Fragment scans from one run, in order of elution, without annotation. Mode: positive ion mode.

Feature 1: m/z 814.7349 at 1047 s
(57.0707,3%),(68.9680,5%),(71.0862,3%),(86.0970,9%),(124.9997,5%),(184.0732,56%),(185.0768,3%),(312.3617,3%),(340.3937,2%),(620.7062,100%),(621.7095,16%)

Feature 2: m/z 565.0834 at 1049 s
(116.9682,53%),(118.9838,3%),(134.9790,2%),(159.0151,4%),(184.8558,3%),(195.0361,100%),(196.0399,2%),(268.9496,7%),(310.9965,7%),(329.0070,9%),(353.0435,4%),(371.0542,68%),(372.0578,3%)

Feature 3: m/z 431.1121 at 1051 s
(116.9682,80%),(134.9785,7%),(152.9893,3%),(195.0360,100%),(237.0827,71%),(238.0863,2%)

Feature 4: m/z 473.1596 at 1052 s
(59.0611,4%),(92.0222,2%),(116.9683,100%),(134.9786,8%),(152.9897,4%),(195.0362,98%),(196.0400,4%),(237.0828,84%),(413.2671,8%)

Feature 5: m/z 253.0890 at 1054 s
(59.0612,100%),(98.9848,2%),(108.9268,63%),(116.9682,50%),(126.9371,8%),(132.9629,17%),(134.9790,2%),(150.9562,3%),(150.9744,2%),(168.9839,47%),(193.0037,4%),(195.0361,44%),(211.0313,6%)

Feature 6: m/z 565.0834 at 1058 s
(116.9682,62%),(118.9839,4%),(134.9783,2%),(159.0150,4%),(184.8560,4%),(192.8980,2%),(195.0361,100%),(196.0392,2%),(268.9497,7%),(310.9963,6%),(329.0071,9%),(353.0432,3%),(371.0542,72%),(372.0576,3%)

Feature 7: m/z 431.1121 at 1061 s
(116.9682,87%),(134.9786,7%),(152.9888,3%),(195.0362,100%),(237.0828,72%),(238.0866,3%)

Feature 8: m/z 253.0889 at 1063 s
(59.0612,100%),(108.9269,54%),(116.9682,49%),(126.9371,11%),(132.9630,13%),(150.9553,3%),(150.9739,3%),(168.9840,43%),(193.0032,2%),(195.0361,45%),(211.0311,5%)

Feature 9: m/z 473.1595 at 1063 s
(92.0217,8%),(116.9682,92%),(134.9785,9%),(152.9888,4%),(195.0361,100%),(237.0827,74%),(238.0868,2%)

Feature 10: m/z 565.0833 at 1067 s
(116.9682,67%),(118.9838,5%),(134.9785,2%),(159.0142,3%),(184.8554,3%),(192.8983,2%),(195.0360,100%),(196.0391,3%),(268.9496,7%),(310.9967,7%),(329.0070,11%),(353.0432,2%),(371.0541,70%),(372.0562,4%)

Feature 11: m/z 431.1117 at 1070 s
(92.0232,2%),(116.9681,96%),(134.9786,7%),(152.9890,4%),(195.0360,100%),(196.0395,2%),(237.0827,79%),(238.0859,2%)

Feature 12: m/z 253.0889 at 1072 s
(59.0612,100%),(90.9167,2%),(108.9269,55%),(116.9682,49%),(126.9371,9%),(132.9631,13%),(150.9564,3%),(150.9741,3%),(168.9839,42%),(193.0035,3%),(195.0362,44%),(211.0309,5%)

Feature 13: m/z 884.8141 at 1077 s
(71.0862,3%),(72.0829,4%),(81.0706,2%),(95.0860,3%),(116.9682,14%),(195.0361,17%),(237.0828,14%),(340.3938,4%),(648.7377,100%),(649.7408,19%)

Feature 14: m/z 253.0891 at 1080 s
(59.0612,100%),(108.9269,35%),(116.9682,46%),(126.9373,7%),(132.9631,8%),(150.9741,2%),(168.9840,26%),(195.0362,44%),(211.0312,3%)

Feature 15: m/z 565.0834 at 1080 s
(116.9682,63%),(118.9839,4%),(134.9787,2%),(159.0147,3%),(184.8560,4%),(192.8971,2%),(195.0361,100%),(196.0396,2%),(268.9495,7%),(310.9965,7%),(329.0071,9%),(353.0434,3%),(371.0542,72%),(372.0581,4%)

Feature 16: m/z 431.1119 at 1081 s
(92.0193,2%),(116.9682,90%),(134.9786,6%),(152.9889,3%),(195.0361,100%),(237.0828,71%)

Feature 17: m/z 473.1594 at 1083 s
(59.0611,4%),(116.9682,99%),(134.9783,9%),(152.9889,4%),(195.0360,100%),(237.0828,88%),(238.0860,2%)

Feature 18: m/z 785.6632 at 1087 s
(57.0707,3%),(60.0815,4%),(67.0549,3%),(81.0704,3%),(86.0970,17%),(92.0189,3%),(95.0858,4%),(109.1016,2%),(125.0000,8%),(184.0733,100%),(185.0767,3%),(264.2686,2%),(785.6635,26%)

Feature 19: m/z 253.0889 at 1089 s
(59.0612,100%),(90.9165,2%),(108.9268,63%),(116.9682,51%),(126.9372,12%),(132.9630,17%),(150.9562,2%),(150.9740,3%),(168.9839,49%),(193.0032,3%),(195.0362,46%),(211.0305,7%)

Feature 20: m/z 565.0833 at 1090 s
(116.9682,62%),(118.9836,4%),(134.9788,2%),(159.0150,3%),(184.8557,3%),(192.8970,2%),(195.0361,100%),(196.0390,2%),(268.9496,7%),(310.9962,6%),(329.0072,11%),(353.0439,3%),(371.0542,65%),(372.0583,3%)

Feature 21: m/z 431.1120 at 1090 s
(92.0228,2%),(116.9682,100%),(134.9786,6%),(152.9892,3%),(195.0361,100%),(196.0396,2%),(237.0828,80%),(238.0861,3%)

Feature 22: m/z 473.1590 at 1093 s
(59.0612,3%),(92.0207,3%),(116.9682,97%),(134.9787,8%),(152.9889,4%),(195.0361,100%),(237.0827,92%),(237.1072,2%)

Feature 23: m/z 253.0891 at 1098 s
(59.0612,100%),(108.9269,26%),(116.9682,40%),(126.9370,3%),(132.9630,7%),(168.9839,19%),(193.0034,2%),(195.0361,43%),(211.0311,3%)

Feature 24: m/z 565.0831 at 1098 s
(116.9682,67%),(118.9837,5%),(134.9785,3%),(152.9896,2%),(159.0146,3%),(184.8559,3%),(192.8976,2%),(195.0361,100%),(196.0394,2%),(268.9493,6%),(310.9964,7%),(329.0070,9%),(353.0429,2%),(371.0541,68%),(372.0573,3%)

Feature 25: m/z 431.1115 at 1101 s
(116.9682,82%),(134.9786,6%),(152.9892,3%),(195.0361,100%),(237.0827,71%)

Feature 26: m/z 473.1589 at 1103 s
(59.0609,3%),(92.0205,3%),(116.9682,100%),(134.9788,7%),(152.9894,4%),(195.0360,98%),(196.0396,3%),(237.0827,80%)

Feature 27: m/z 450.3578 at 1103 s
(57.0708,6%),(59.0612,31%),(60.0816,100%),(71.0862,9%),(85.1018,4%),(92.0190,2%),(149.0233,23%),(150.0268,4%),(167.0337,3%)

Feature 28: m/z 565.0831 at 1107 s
(116.9682,63%),(118.9838,4%),(134.9783,2%),(159.0146,3%),(184.8560,3%),(192.8976,2%),(195.0360,100%),(196.0391,2%),(268.9492,8%),(310.9961,7%),(329.0069,10%),(353.0439,3%),(371.0541,77%),(372.0578,3%)

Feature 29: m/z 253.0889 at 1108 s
(59.0612,100%),(90.9166,2%),(92.0216,3%),(108.9268,61%),(116.9682,48%),(126.9371,10%),(132.9629,16%),(134.9789,2%),(150.9556,4%),(150.9734,3%),(168.9839,46%),(193.0033,3%),(195.0360,45%),(211.0313,6%)

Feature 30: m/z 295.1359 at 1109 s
(71.0861,3%),(79.8707,2%),(90.9771,7%),(92.0208,16%),(116.9682,83%),(134.9781,4%),(152.9891,4%),(195.0360,100%),(237.0830,60%),(277.2168,5%)

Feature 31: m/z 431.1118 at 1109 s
(116.9682,88%),(134.9784,7%),(152.9890,3%),(195.0360,100%),(196.0389,2%),(237.0827,74%),(238.0860,3%)

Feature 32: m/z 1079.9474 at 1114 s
(86.0970,16%),(88.9371,3%),(98.9845,3%),(116.9681,89%),(117.9714,6%),(124.9999,12%),(134.9786,3%),(152.9892,2%),(184.0732,100%),(195.0360,99%),(196.0393,15%),(1079.9437,7%)

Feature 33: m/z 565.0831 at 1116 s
(116.9682,58%),(118.9835,3%),(134.9786,2%),(159.0146,3%),(184.8560,3%),(195.0360,100%),(196.0396,2%),(268.9493,7%),(310.9967,6%),(329.0074,11%),(353.0423,3%),(371.0541,76%),(372.0580,3%)

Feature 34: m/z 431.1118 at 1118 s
(116.9681,94%),(134.9786,7%),(152.9890,3%),(195.0359,100%),(196.0390,2%),(237.0826,72%),(238.0859,2%)

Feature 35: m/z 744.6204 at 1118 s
(57.0707,5%),(58.0659,4%),(71.0862,3%),(92.0196,5%),(116.9682,65%),(134.9788,3%),(184.0733,7%),(195.0361,89%),(282.3152,6%),(296.3314,4%),(550.5919,100%),(551.5955,14%)

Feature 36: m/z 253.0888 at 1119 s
(59.0612,100%),(92.0216,3%),(108.9268,50%),(116.9681,46%),(126.9371,8%),(132.9629,10%),(150.9556,3%),(150.9733,3%),(168.9839,36%),(195.0360,46%),(211.0305,5%)

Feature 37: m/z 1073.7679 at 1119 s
(81.0703,4%),(92.0238,2%),(95.0860,3%),(216.9227,3%),(217.0177,33%),(577.5142,3%),(597.4835,3%),(599.5004,2%),(623.4982,3%),(879.7402,100%),(880.7454,23%)

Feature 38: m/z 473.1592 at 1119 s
(59.0611,4%),(116.9681,89%),(134.9784,7%),(152.9889,3%),(195.0360,100%),(237.0826,75%),(238.0862,3%)

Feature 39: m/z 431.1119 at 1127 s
(92.0216,3%),(116.9682,88%),(134.9784,7%),(152.9886,3%),(195.0360,100%),(196.0393,3%),(237.0827,75%)

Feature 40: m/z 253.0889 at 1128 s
(59.0612,100%),(90.9166,3%),(108.9268,73%),(116.9682,50%),(126.9372,12%),(132.9630,18%),(134.9786,2%),(150.9556,4%),(150.9734,4%),(168.9839,57%),(193.0035,4%),(195.0361,45%),(211.0307,7%)

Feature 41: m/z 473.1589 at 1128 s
(92.0191,3%),(116.9682,80%),(134.9787,7%),(152.9891,2%),(195.0361,100%),(196.0393,3%),(237.0828,81%),(238.0863,4%),(413.2667,2%)

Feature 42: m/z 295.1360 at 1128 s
(59.0612,9%),(81.0703,3%),(90.9771,3%),(92.0200,14%),(95.0856,2%),(116.9682,81%),(123.1648,2%),(134.9782,5%),(135.0801,3%),(152.9886,4%),(195.0362,100%),(237.0828,64%),(238.0869,4%),(277.2155,3%)

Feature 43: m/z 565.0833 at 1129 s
(116.9682,57%),(118.9839,4%),(134.9787,3%),(159.0147,3%),(161.0310,2%),(184.8560,3%),(192.8975,2%),(195.0361,100%),(196.0392,2%),(268.9493,6%),(310.9969,6%),(329.0074,11%),(353.0447,3%),(371.0542,71%),(372.0589,3%)

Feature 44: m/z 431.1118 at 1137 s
(116.9682,100%),(134.9786,6%),(152.9890,3%),(195.0361,99%),(196.0395,2%),(237.0828,79%),(238.0860,2%)

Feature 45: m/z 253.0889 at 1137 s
(59.0612,100%),(60.0564,2%),(90.9166,2%),(108.9269,72%),(116.9682,49%),(126.9373,13%),(132.9630,17%),(150.9553,4%),(150.9732,3%),(168.9839,56%),(193.0032,4%),(195.0361,44%),(211.0308,8%)

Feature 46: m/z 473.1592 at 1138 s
(59.0611,3%),(92.0200,3%),(116.9682,100%),(134.9787,6%),(152.9893,4%),(195.0361,99%),(196.0399,3%),(237.0827,83%),(238.0869,2%),(413.2653,4%)

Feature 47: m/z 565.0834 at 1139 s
(116.9682,62%),(118.9840,4%),(134.9786,2%),(159.0149,3%),(184.8558,4%),(192.8975,2%),(195.0360,100%),(196.0393,2%),(268.9495,6%),(310.9963,5%),(329.0066,9%),(353.0437,3%),(371.0540,64%),(372.0578,3%)

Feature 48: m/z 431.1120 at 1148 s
(92.0216,2%),(116.9682,86%),(134.9785,6%),(152.9892,4%),(194.0521,3%),(195.0361,100%),(196.0387,2%),(237.0828,68%),(238.0866,3%)

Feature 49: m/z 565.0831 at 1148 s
(116.9682,65%),(118.9839,3%),(134.9786,3%),(159.0148,3%),(184.8559,4%),(192.8977,3%),(195.0361,100%),(268.9497,7%),(310.9966,6%),(329.0071,10%),(353.0428,3%),(371.0542,74%),(372.0579,3%)

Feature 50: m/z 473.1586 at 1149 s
(116.9682,93%),(134.9784,7%),(152.9892,4%),(195.0361,100%),(196.0397,2%),(237.0827,74%),(238.0858,2%),(413.2650,2%)

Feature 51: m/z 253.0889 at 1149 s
(59.0612,100%),(90.9167,3%),(92.0237,3%),(98.9850,2%),(108.9269,80%),(116.9683,52%),(126.9373,15%),(132.9629,19%),(150.9562,3%),(150.9732,4%),(168.9839,61%),(193.0035,3%),(195.0361,47%),(211.0307,9%)

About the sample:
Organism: Homo sapiens
MS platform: Q-Exactive MS
Study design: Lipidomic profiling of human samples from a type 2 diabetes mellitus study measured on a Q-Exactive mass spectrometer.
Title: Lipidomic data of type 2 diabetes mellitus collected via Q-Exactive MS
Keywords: metabolomics
Repository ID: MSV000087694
